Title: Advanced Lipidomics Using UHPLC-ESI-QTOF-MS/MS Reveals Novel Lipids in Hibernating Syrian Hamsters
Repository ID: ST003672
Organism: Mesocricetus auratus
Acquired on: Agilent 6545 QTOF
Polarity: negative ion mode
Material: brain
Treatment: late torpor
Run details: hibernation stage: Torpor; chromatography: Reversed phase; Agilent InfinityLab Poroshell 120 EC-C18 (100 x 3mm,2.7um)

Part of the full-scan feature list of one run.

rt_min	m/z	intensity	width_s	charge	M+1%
13.50	767.677	7.5e2	10	-	-
13.51	481.025	1.1e3	246	-	-
13.52	780.743	2.7e3	10	1	66
13.52	397.225	7.8e2	14	-	-
13.52	783.720	7.3e2	11	-	-
13.52	213.148	6.5e2	8	-	-
13.53	824.770	1.9e3	7	1	74
13.53	195.024	9.1e2	330	-	-
13.53	552.030	8.1e2	40	-	-
13.53	510.350	6.9e2	35	-	-
13.54	470.300	1.0e3	14	-	-
13.54	792.744	1.4e3	8	1	67
13.55	605.022	1.6e3	176	-	-
13.55	255.195	7.9e2	3	-	-
13.56	549.560	2.1e3	8	1	45
13.57	1090.922	1.7e3	6	1	64
13.58	137.024	7.0e2	11	-	-
13.59	580.996	8.3e2	136	-	-
13.60	157.086	8.7e2	70	-	-
13.60	194.081	8.2e2	30	-	-
13.60	746.974	6.8e2	63	-	-
13.61	818.951	7.6e2	72	-	-
13.61	582.368	7.0e2	19	-	-
13.61	649.003	6.5e2	12	-	-
13.62	905.828	2.3e3	9	-	-
13.62	552.024	8.8e2	5	-	-
13.63	1128.993	6.7e2	31	-	-
13.64	731.001	6.7e2	11	-	-
13.64	906.838	1.9e3	9	-	-
13.64	327.182	1.3e3	114	-	-
13.64	591.012	7.6e2	4	-	-
13.64	878.817	6.9e2	7	-	-
13.64	842.962	6.8e2	88	-	-
13.64	922.844	6.6e2	9	-	-
13.65	648.030	6.5e2	77	-	-
13.66	619.032	1.0e3	334	-	-
13.67	1015.818	1.4e3	6	1	53
13.67	353.202	1.3e3	60	-	-
13.67	907.845	8.8e2	10	-	-
13.67	138.018	7.3e2	54	-	-
13.68	181.991	9.6e2	78	-	-
13.68	788.966	6.9e2	40	-	-
13.68	557.177	6.5e2	20	-	-
13.69	169.086	7.7e2	55	-	-
13.69	872.949	7.6e2	43	-	-
13.69	563.026	7.4e2	43	-	-
13.72	893.793	1.3e3	4	1	63
13.73	794.759	4.2e3	8	1	56
13.74	404.970	8.0e2	117	-	-
13.74	797.735	9.6e2	9	-	-
13.74	1092.938	9.5e2	10	1	81
13.74	1066.924	9.2e2	7	1	65
13.75	171.101	2.1e3	128	-	-
13.75	1053.885	1.5e3	5	1	100
13.75	693.278	6.9e2	55	-	-
13.76	838.785	2.3e3	9	1	56
13.77	806.759	8.0e2	8	1	57
13.78	858.947	7.1e2	39	-	-
13.78	718.984	6.9e2	10	-	-
13.78	185.117	6.7e2	20	-	-
13.79	932.875	1.4e3	7	1	72
13.79	221.003	6.6e2	5	-	-
13.80	450.330	1.9e3	222	-	-
13.80	467.012	6.6e2	6	-	-
13.81	298.246	6.9e2	14	-	-
13.81	790.947	6.8e2	57	-	-
13.81	703.572	6.4e2	42	-	-
13.82	353.203	1.2e3	24	-	-
13.82	173.080	7.2e2	15	-	-
13.82	139.005	6.9e2	40	-	-
13.83	238.073	9.3e2	75	-	-
13.83	194.986	6.8e2	5	-	-
13.84	853.000	8.3e2	258	-	-
13.84	563.575	1.4e3	9	-	-
13.84	892.833	1.4e3	5	-	-
13.84	523.330	6.5e2	29	-	-
13.85	920.864	1.6e3	8	1	71
13.86	582.368	7.1e2	38	-	-
13.87	893.835	8.0e2	9	-	-
13.87	120.923	7.6e2	61	-	-
13.88	936.859	9.2e2	9	-	-
13.89	858.954	8.1e2	12	-	-
13.89	537.029	9.1e2	116	-	-
13.89	331.035	8.3e2	140	-	-
13.89	398.334	7.2e2	281	-	-
13.89	213.148	6.7e2	13	-	-
13.90	519.347	1.2e3	225	-	-
13.90	937.863	6.7e2	8	-	-
13.91	771.016	2.1e3	323	-	-
13.92	412.277	6.5e2	21	-	-
13.93	101.001	1.3e3	5	-	-
13.94	636.007	6.6e2	67	-	-
13.97	808.775	1.8e3	8	1	59
13.97	125.096	6.6e2	3	-	-
13.97	321.210	6.4e2	20	-	-
13.98	566.999	8.3e2	13	-	-
13.98	139.022	7.4e2	3	-	-
13.99	577.592	8.7e2	19	-	-
13.99	552.033	7.0e2	2	-	-
13.99	890.815	1.3e3	4	1	49
